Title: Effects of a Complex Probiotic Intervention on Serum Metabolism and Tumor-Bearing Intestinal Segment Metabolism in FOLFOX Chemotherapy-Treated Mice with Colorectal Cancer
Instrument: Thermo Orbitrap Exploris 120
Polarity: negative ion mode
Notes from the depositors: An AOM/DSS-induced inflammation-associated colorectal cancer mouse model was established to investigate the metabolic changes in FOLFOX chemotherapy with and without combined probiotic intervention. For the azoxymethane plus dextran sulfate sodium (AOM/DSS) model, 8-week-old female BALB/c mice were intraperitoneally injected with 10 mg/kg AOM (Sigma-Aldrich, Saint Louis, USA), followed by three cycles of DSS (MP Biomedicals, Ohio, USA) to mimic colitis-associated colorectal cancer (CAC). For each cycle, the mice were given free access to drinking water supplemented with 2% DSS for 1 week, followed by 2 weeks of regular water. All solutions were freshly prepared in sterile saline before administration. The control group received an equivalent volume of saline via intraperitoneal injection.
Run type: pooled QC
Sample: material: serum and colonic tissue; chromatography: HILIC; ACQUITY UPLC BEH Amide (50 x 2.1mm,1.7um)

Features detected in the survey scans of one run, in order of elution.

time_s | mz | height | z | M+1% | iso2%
74 | 693.333 | 3.3e5 | - | - | -
74 | 1049.348 | 3.3e5 | - | - | -
74 | 498.989 | 3.1e5 | - | - | -
74 | 329.481 | 2.5e5 | - | - | -
74 | 875.335 | 2.3e5 | - | - | -
74 | 515.991 | 2.3e5 | - | - | -
74 | 927.007 | 2.3e5 | - | - | -
74 | 697.327 | 2.0e5 | - | - | -
74 | 462.987 | 1.9e5 | - | - | -
74 | 641.661 | 1.9e5 | - | - | -
74 | 328.482 | 1.8e5 | - | - | -
74 | 409.984 | 1.6e5 | - | - | -
74 | 97.965 | 1.5e5 | - | - | -
74 | 676.331 | 1.5e5 | - | - | -
74 | 697.992 | 1.5e5 | - | - | -
74 | 640.330 | 1.5e5 | - | - | -
74 | 623.994 | 1.4e5 | - | - | -
74 | 692.001 | 1.4e5 | - | - | -
74 | 678.328 | 1.3e5 | - | - | -
74 | 819.004 | 1.3e5 | - | - | -
74 | 624.658 | 1.2e5 | - | - | -
74 | 820.335 | 1.1e5 | - | - | -
74 | 982.999 | 1.1e5 | - | - | -
74 | 331.478 | 1.1e5 | - | - | -
74 | 639.664 | 1.0e5 | - | - | -
74 | 657.332 | 1.0e5 | - | - | -
74 | 460.990 | 9.5e4 | - | - | -
74 | 170.022 | 9.4e4 | - | - | -
74 | 847.344 | 9.3e4 | - | - | -
74 | 949.741 | 9.1e4 | - | - | -
74 | 838.002 | 9.6e5 | - | - | -
74 | 142.972 | 9.0e5 | - | - | -
74 | 195.975 | 7.7e5 | - | - | -
74 | 245.077 | 6.7e5 | - | - | -
74 | 193.978 | 5.5e5 | - | - | -
74 | 87.972 | 4.6e5 | - | - | -
74 | 695.330 | 4.3e5 | - | - | -
74 | 695.995 | 4.2e5 | - | - | -
74 | 693.998 | 4.1e5 | - | - | -
74 | 197.972 | 3.5e5 | - | - | -
74 | 802.002 | 3.3e5 | - | - | -
74 | 144.969 | 3.2e5 | - | - | -
74 | 132.867 | 3.0e5 | - | - | -
74 | 499.654 | 2.5e5 | - | - | -
74 | 1048.683 | 2.4e5 | 1 | 44 | -
74 | 125.946 | 2.1e5 | - | - | -
74 | 354.984 | 2.1e5 | - | - | -
74 | 692.667 | 2.1e5 | - | - | -
74 | 229.011 | 1.9e5 | - | - | -
74 | 1017.007 | 1.9e5 | - | - | -
74 | 210.982 | 1.8e5 | - | - | -
74 | 928.338 | 1.7e5 | - | - | -
74 | 303.978 | 1.6e5 | - | - | -
74 | 766.000 | 1.6e5 | - | - | -
74 | 464.984 | 1.5e5 | - | - | -
74 | 208.934 | 1.4e5 | - | - | -
74 | 642.993 | 1.4e5 | - | - | -
74 | 248.978 | 1.4e5 | - | - | -
74 | 461.989 | 1.4e5 | - | - | -
74 | 198.953 | 1.3e5 | - | - | -
74 | 106.922 | 1.2e5 | - | - | -
74 | 588.658 | 1.2e5 | - | - | -
74 | 948.246 | 1.2e5 | - | - | -
74 | 463.986 | 1.1e5 | - | - | -
74 | 1034.010 | 1.1e5 | - | - | -
74 | 979.010 | 1.1e5 | - | - | -
74 | 696.325 | 1.1e5 | - | - | -
74 | 952.018 | 1.1e5 | - | - | -
74 | 250.975 | 1.0e5 | - | - | -
74 | 426.320 | 8.5e4 | - | - | -
74 | 817.673 | 8.4e4 | - | - | -
75 | 836.673 | 5.5e5 | - | - | -
75 | 694.664 | 4.7e5 | 1 | 19 | -
75 | 148.028 | 4.5e5 | - | - | -
75 | 126.987 | 3.5e5 | - | - | -
75 | 835.340 | 3.3e5 | - | - | -
75 | 872.006 | 2.7e5 | - | - | -
75 | 782.337 | 2.1e5 | - | - | -
75 | 945.340 | 2.1e5 | - | - | -
75 | 150.025 | 1.9e5 | - | - | -
75 | 302.065 | 1.7e5 | - | - | -
75 | 552.657 | 1.7e5 | - | - | -
75 | 976.681 | 1.6e5 | - | - | -
75 | 606.326 | 1.6e5 | - | - | -
75 | 767.332 | 1.4e5 | - | - | -
75 | 587.327 | 1.1e5 | - | - | -
75 | 233.024 | 1.1e5 | - | - | -
75 | 326.087 | 9.9e4 | - | - | -
75 | 199.001 | 9.8e4 | - | - | -
75 | 643.658 | 9.6e4 | - | - | -
76 | 837.337 | 6.4e5 | - | - | -
76 | 783.668 | 2.8e5 | - | - | -
76 | 977.346 | 2.5e5 | - | - | -
76 | 1048.017 | 2.2e5 | - | - | -
76 | 551.992 | 2.0e5 | - | - | -
76 | 834.009 | 1.8e5 | - | - | -
76 | 517.322 | 1.6e5 | - | - | -
76 | 981.672 | 1.6e5 | - | - | -
76 | 136.028 | 1.6e5 | - | - | -
76 | 677.662 | 1.6e5 | - | - | -
76 | 553.988 | 1.2e5 | - | - | -
76 | 874.004 | 2.8e5 | - | - | -
76 | 871.341 | 2.4e5 | - | - | -
76 | 498.324 | 2.4e5 | - | - | -
76 | 834.675 | 2.1e5 | - | - | -
76 | 640.996 | 1.9e5 | - | - | -
76 | 676.997 | 1.9e5 | - | - | -
76 | 516.656 | 1.8e5 | - | - | -
76 | 301.981 | 1.7e5 | - | - | -
76 | 500.320 | 1.7e5 | - | - | -
76 | 202.107 | 1.5e5 | - | - | -
76 | 112.051 | 1.4e5 | - | - | -
76 | 730.665 | 1.4e5 | - | - | -
76 | 587.993 | 1.3e5 | - | - | -
76 | 675.665 | 1.3e5 | - | - | -
76 | 657.998 | 1.3e5 | - | - | -
76 | 500.986 | 1.2e5 | - | - | -
76 | 606.992 | 1.2e5 | - | - | -
76 | 108.919 | 1.1e5 | - | - | -
76 | 515.325 | 1.1e5 | - | - | -
76 | 821.001 | 1.1e5 | - | - | -
76 | 876.667 | 1.1e5 | - | - | -
76 | 382.484 | 9.7e4 | - | - | -
76 | 1026.015 | 9.5e4 | - | - | -
76 | 1049.514 | 9.1e4 | - | - | -
77 | 658.663 | 1.9e5 | - | - | -
77 | 157.027 | 1.7e5 | - | - | -
77 | 553.323 | 1.5e5 | - | - | -
77 | 604.995 | 1.1e5 | - | - | -
77 | 621.997 | 1.0e5 | - | - | -
78 | 839.999 | 5.2e5 | - | - | -
78 | 257.077 | 4.9e5 | - | - | -
78 | 293.053 | 3.5e5 | - | - | -
78 | 1031.680 | 2.0e5 | - | - | -
78 | 125.994 | 1.7e5 | - | - | -
78 | 295.050 | 1.2e5 | - | - | -
78 | 1160.513 | 1.1e5 | - | - | -
78 | 929.670 | 8.9e4 | - | - | -
78 | 870.009 | 7.5e4 | - | - | -
78 | 1147.261 | 1.1e5 | - | - | -
78 | 731.331 | 1.1e5 | - | - | -
78 | 1018.338 | 1.1e5 | - | - | -
78 | 604.329 | 9.2e4 | - | - | -
79 | 292.069 | 1.7e5 | - | - | -
79 | 804.664 | 1.1e5 | - | - | -
80 | 622.662 | 1.1e5 | - | - | -
80 | 838.745 | 9.7e4 | - | - | -
80 | 947.749 | 1.4e5 | - | - | -
80 | 1108.008 | 9.6e4 | - | - | -
80 | 323.088 | 8.7e4 | - | - | -
81 | 216.016 | 3.4e5 | - | - | -
81 | 1158.516 | 1.8e5 | - | - | -
81 | 767.997 | 1.0e5 | - | - | -
81 | 1090.267 | 9.4e4 | - | - | -
81 | 213.003 | 9.2e4 | - | - | -
82 | 123.949 | 2.1e5 | - | - | -
82 | 213.026 | 1.4e5 | - | - | -
82 | 213.030 | 1.1e5 | - | - | -
82 | 770.751 | 9.1e4 | - | - | -
82 | 661.051 | 7.0e4 | - | - | -
82 | 639.665 | 1.1e5 | - | - | -
82 | 1172.514 | 7.9e4 | - | - | -
83 | 837.752 | 1.2e5 | - | - | -
83 | 624.660 | 9.2e4 | - | - | -
83 | 836.748 | 7.6e4 | - | - | -
84 | 229.047 | 9.3e5 | - | - | -
84 | 1169.770 | 1.0e5 | - | - | -
84 | 1102.515 | 9.3e4 | - | - | -
84 | 918.257 | 9.1e4 | - | - | -
84 | 1024.510 | 8.7e4 | - | - | -
84 | 943.758 | 2.1e5 | - | - | -
84 | 919.504 | 1.8e5 | - | - | -
84 | 1132.515 | 7.3e4 | - | - | -
85 | 947.251 | 1.7e5 | - | - | -
85 | 732.997 | 9.3e4 | - | - | -
85 | 127.943 | 7.1e4 | - | - | -
85 | 201.034 | 6.9e4 | - | - | -
86 | 1076.015 | 1.4e5 | - | - | -
86 | 1078.759 | 1.0e5 | 2 | 95 | -
86 | 1011.508 | 8.4e4 | - | - | -
86 | 946.504 | 5.3e5 | 1 | 48 | 27
86 | 231.044 | 3.0e5 | - | - | -
86 | 1161.014 | 1.2e5 | - | - | -
86 | 1063.265 | 9.5e4 | - | - | -
86 | 1033.342 | 9.3e4 | - | - | -
87 | 1015.345 | 4.6e5 | - | - | -
87 | 941.012 | 1.3e5 | - | - | -
87 | 1146.764 | 1.2e5 | - | - | -
87 | 819.004 | 1.1e5 | - | - | -
87 | 518.278 | 1.0e5 | - | - | -
87 | 979.011 | 9.7e4 | - | - | -
87 | 1012.506 | 9.2e4 | - | - | -
87 | 1010.011 | 8.8e4 | - | - | -
88 | 944.008 | 9.1e5 | - | - | -
88 | 836.005 | 6.5e5 | 2 | 52 | -
88 | 1034.343 | 2.8e5 | - | - | -
88 | 1080.010 | 1.9e5 | - | - | -
88 | 1019.338 | 1.9e5 | - | - | -
88 | 892.004 | 1.5e5 | - | - | -
88 | 915.510 | 1.2e5 | - | - | -
88 | 623.328 | 1.2e5 | - | - | -
88 | 313.237 | 1.2e5 | - | - | -
88 | 1171.268 | 1.9e5 | 2 | 97 | -
88 | 1064.761 | 1.9e5 | 2 | 84 | -
88 | 932.007 | 1.7e5 | 2 | 70 | -
88 | 1076.515 | 1.7e5 | - | - | -
88 | 1078.262 | 1.2e5 | - | - | -
88 | 1063.763 | 1.1e5 | - | - | -
88 | 799.339 | 9.1e4 | - | - | -
89 | 982.007 | 3.6e5 | - | - | -
89 | 944.757 | 2.9e5 | - | - | -
89 | 729.999 | 2.8e5 | - | - | -
89 | 496.295 | 2.7e5 | - | - | -
89 | 809.534 | 2.2e5 | 1 | 52 | 46
89 | 983.338 | 2.2e5 | - | - | -
89 | 163.039 | 1.7e5 | - | - | -
89 | 1049.016 | 1.6e5 | 2 | 83 | -
89 | 1056.005 | 1.4e5 | - | - | -
89 | 1009.264 | 1.2e5 | - | - | -
89 | 1146.264 | 1.2e5 | - | - | -
89 | 873.668 | 1.1e5 | - | - | -
89 | 1024.016 | 1.1e5 | - | - | -
89 | 902.259 | 1.0e5 | - | - | -
89 | 998.012 | 8.3e4 | - | - | -
90 | 943.010 | 6.3e5 | - | - | -
90 | 1016.676 | 4.6e5 | - | - | -
90 | 837.503 | 4.3e5 | - | - | -
90 | 978.012 | 4.0e5 | - | - | -
90 | 1018.673 | 3.5e5 | - | - | -
90 | 696.661 | 3.3e5 | - | - | -
90 | 930.758 | 2.7e5 | - | - | -
90 | 1011.261 | 2.6e5 | - | - | -
90 | 1035.675 | 2.2e5 | - | - | -
90 | 917.507 | 2.2e5 | - | - | -
90 | 498.291 | 2.1e5 | - | - | -
90 | 1031.015 | 1.8e5 | - | - | -
90 | 1158.017 | 1.7e5 | - | - | -
90 | 929.005 | 1.7e5 | - | - | -
90 | 460.318 | 1.6e5 | - | - | -
90 | 942.759 | 1.5e5 | 2 | 130 | -
90 | 1091.763 | 1.5e5 | 2 | 137 | -
90 | 841.996 | 1.5e5 | - | - | -
90 | 1160.014 | 1.5e5 | - | - | -
90 | 1186.516 | 1.4e5 | - | - | -
90 | 1015.677 | 1.4e5 | - | - | -
90 | 287.089 | 1.2e5 | - | - | -
90 | 836.338 | 1.2e5 | - | - | -
90 | 1075.518 | 1.0e5 | - | - | -
90 | 170.022 | 1.0e5 | - | - | -
90 | 1037.671 | 9.7e4 | - | - | -
90 | 678.994 | 9.7e4 | - | - | -
90 | 1032.680 | 9.3e4 | - | - | -
90 | 1052.011 | 7.6e5 | 1 | 49 | -
90 | 801.336 | 2.3e5 | - | - | -
90 | 196.047 | 2.2e5 | - | - | -
90 | 925.009 | 2.1e5 | - | - | -
90 | 1106.012 | 2.0e5 | 2 | 113 | -
90 | 659.329 | 1.7e5 | - | - | -
90 | 220.031 | 1.7e5 | - | - | -
90 | 767.996 | 1.3e5 | - | - | -
90 | 1079.262 | 1.2e5 | - | - | -
90 | 931.505 | 1.2e5 | - | - | -
90 | 764.669 | 1.2e5 | - | - | -
90 | 877.755 | 1.1e5 | - | - | -
90 | 978.345 | 1.1e5 | - | - | -
90 | 865.594 | 9.4e4 | - | - | -
91 | 946.005 | 8.0e5 | - | - | -
91 | 1050.680 | 5.0e5 | 1 | 39 | -
91 | 1017.342 | 4.5e5 | - | - | -
91 | 1053.342 | 4.2e5 | - | - | -
91 | 1033.012 | 3.5e5 | - | - | -
91 | 945.256 | 2.9e5 | - | - | -
91 | 872.674 | 2.8e5 | - | - | -
91 | 351.056 | 2.6e5 | - | - | -
91 | 1054.674 | 2.6e5 | - | - | -
91 | 1077.514 | 2.5e5 | 2 | 114 | -
91 | 944.674 | 2.3e5 | - | - | -
91 | 925.675 | 2.1e5 | - | - | -
91 | 1013.258 | 1.9e5 | - | - | -
91 | 929.759 | 1.8e5 | - | - | -
91 | 1012.683 | 1.8e5 | - | - | -
91 | 946.672 | 1.6e5 | - | - | -
91 | 194.009 | 1.5e5 | - | - | -
91 | 916.010 | 1.5e5 | 2 | 151 | -
91 | 902.757 | 1.4e5 | 2 | 152 | -
91 | 519.244 | 1.3e5 | - | - | -
91 | 867.608 | 1.2e5 | 1 | 83 | -
91 | 152.883 | 1.1e5 | - | - | -
91 | 1118.265 | 1.1e5 | - | - | -
91 | 840.332 | 1.0e5 | 3 | 221 | -
91 | 1081.508 | 9.1e4 | - | - | -
92 | 158.033 | 1.6e6 | - | - | -
92 | 140.009 | 1.0e6 | - | - | -
92 | 944.508 | 7.9e5 | - | - | -
92 | 1051.345 | 6.2e5 | - | - | -
92 | 839.000 | 4.7e5 | - | - | -
92 | 837.564 | 4.6e5 | 1 | 58 | -
92 | 979.344 | 4.5e5 | - | - | -
92 | 942.510 | 3.7e5 | - | - | -
92 | 1018.007 | 3.7e5 | - | - | -
92 | 873.338 | 3.1e5 | - | - | -
92 | 803.333 | 2.0e5 | - | - | -
92 | 838.333 | 1.8e5 | - | - | -
92 | 890.007 | 1.6e5 | - | - | -
92 | 1005.684 | 1.5e5 | - | - | -
92 | 892.504 | 1.5e5 | - | - | -
92 | 1160.512 | 1.4e5 | - | - | -
92 | 1091.265 | 1.4e5 | - | - | -
92 | 729.001 | 1.3e5 | 2 | 131 | -
92 | 876.665 | 1.2e5 | - | - | -
92 | 150.886 | 1.2e5 | - | - | -
92 | 781.006 | 1.1e5 | - | - | -
92 | 1062.764 | 1.0e5 | - | - | -
92 | 301.041 | 9.6e4 | - | - | -
92 | 311.221 | 1.6e6 | 1 | 20 | -
92 | 839.580 | 1.3e6 | 1 | 53 | -
92 | 943.509 | 6.8e5 | - | - | -
92 | 837.004 | 5.7e5 | - | - | -
92 | 978.678 | 3.8e5 | 1 | 33 | -
92 | 1105.014 | 3.2e5 | - | - | -
92 | 931.756 | 2.7e5 | - | - | -
92 | 926.341 | 2.1e5 | - | - | -
92 | 941.512 | 2.0e5 | - | - | -
92 | 835.007 | 2.0e5 | - | - | -
92 | 905.255 | 1.8e5 | - | - | -
92 | 1012.012 | 1.7e5 | 1 | 72 | -
92 | 1159.015 | 1.6e5 | - | - | -
92 | 785.499 | 1.5e5 | 2 | 129 | -
92 | 1053.507 | 1.5e5 | - | - | -
92 | 1184.519 | 1.4e5 | - | - | -
92 | 931.006 | 1.3e5 | - | - | -
92 | 1174.265 | 1.2e5 | - | - | -
92 | 363.207 | 1.1e5 | - | - | -
92 | 154.947 | 9.3e4 | - | - | -
93 | 1016.010 | 5.3e5 | - | - | -
93 | 980.009 | 4.5e5 | 1 | 37 | -
93 | 1014.680 | 3.9e5 | - | - | -
93 | 982.672 | 3.1e5 | - | - | -
93 | 946.254 | 2.2e5 | 2 | 93 | -
93 | 891.006 | 1.9e5 | 2 | 81 | -
93 | 784.500 | 1.8e5 | - | - | -
93 | 1103.517 | 1.7e5 | - | - | -
93 | 1092.758 | 1.5e5 | - | - | -
93 | 782.003 | 1.4e5 | - | - | -
93 | 1157.019 | 1.4e5 | - | - | -
93 | 1053.674 | 1.4e5 | - | - | -
93 | 875.665 | 1.3e5 | - | - | -
93 | 1025.012 | 1.2e5 | - | - | -
93 | 1147.263 | 1.2e5 | - | - | -
93 | 1131.516 | 1.1e5 | - | - | -
93 | 164.057 | 1.0e5 | - | - | -
93 | 804.664 | 9.8e4 | - | - | -
93 | 869.619 | 9.7e4 | - | - | -
94 | 783.003 | 3.8e5 | 2 | 51 | -
94 | 784.334 | 3.7e5 | - | - | -
94 | 730.499 | 2.0e5 | 2 | 102 | -
94 | 1012.758 | 1.7e5 | - | - | -
94 | 797.645 | 1.5e5 | - | - | -
94 | 924.344 | 1.2e5 | - | - | -
94 | 494.278 | 1.1e5 | - | - | -
94 | 692.001 | 1.0e5 | - | - | -
94 | 1092.018 | 9.4e4 | - | - | -
94 | 1014.256 | 8.6e4 | - | - | -
94 | 945.007 | 7.8e5 | - | - | -
94 | 1050.014 | 6.0e5 | 1 | 68 | -
94 | 942.011 | 4.0e5 | - | - | -
94 | 1014.012 | 4.0e5 | 1 | 36 | -
94 | 931.257 | 3.0e5 | - | - | -
94 | 944.258 | 2.5e5 | - | - | -
94 | 1107.010 | 2.1e5 | - | - | -
94 | 1036.340 | 2.1e5 | - | - | -
94 | 1145.765 | 1.8e5 | - | - | -
94 | 933.753 | 1.5e5 | 2 | 65 | -
94 | 1016.342 | 1.5e5 | - | - | -
94 | 819.668 | 1.5e5 | - | - | -
94 | 1144.267 | 1.3e5 | - | - | -
94 | 1184.020 | 1.3e5 | - | - | -
94 | 838.747 | 1.2e5 | - | - | -
94 | 1019.007 | 9.6e4 | - | - | -
95 | 927.672 | 2.0e5 | - | - | -
95 | 800.670 | 1.9e5 | - | - | -
95 | 1065.760 | 1.7e5 | 1 | 87 | -
95 | 1185.517 | 1.4e5 | - | - | -
95 | 1050.347 | 1.3e5 | - | - | -
95 | 923.573 | 1.1e5 | - | - | -
95 | 307.050 | 1.1e5 | - | - | -
95 | 137.024 | 1.0e5 | - | - | -
95 | 675.664 | 8.8e4 | - | - | -
96 | 851.648 | 3.9e5 | 1 | 22 | -
96 | 305.053 | 3.2e5 | - | - | -
96 | 1170.768 | 1.6e5 | - | - | -
96 | 1080.510 | 1.6e5 | - | - | -
96 | 1013.756 | 1.6e5 | - | - | -
96 | 929.260 | 1.5e5 | - | - | -
96 | 782.504 | 1.4e5 | - | - | -
96 | 470.279 | 1.2e5 | - | - | -
96 | 167.033 | 1.2e5 | - | - | -
96 | 732.995 | 1.2e5 | - | - | -
96 | 131.071 | 1.0e5 | - | - | -
96 | 1133.011 | 9.5e4 | - | - | -
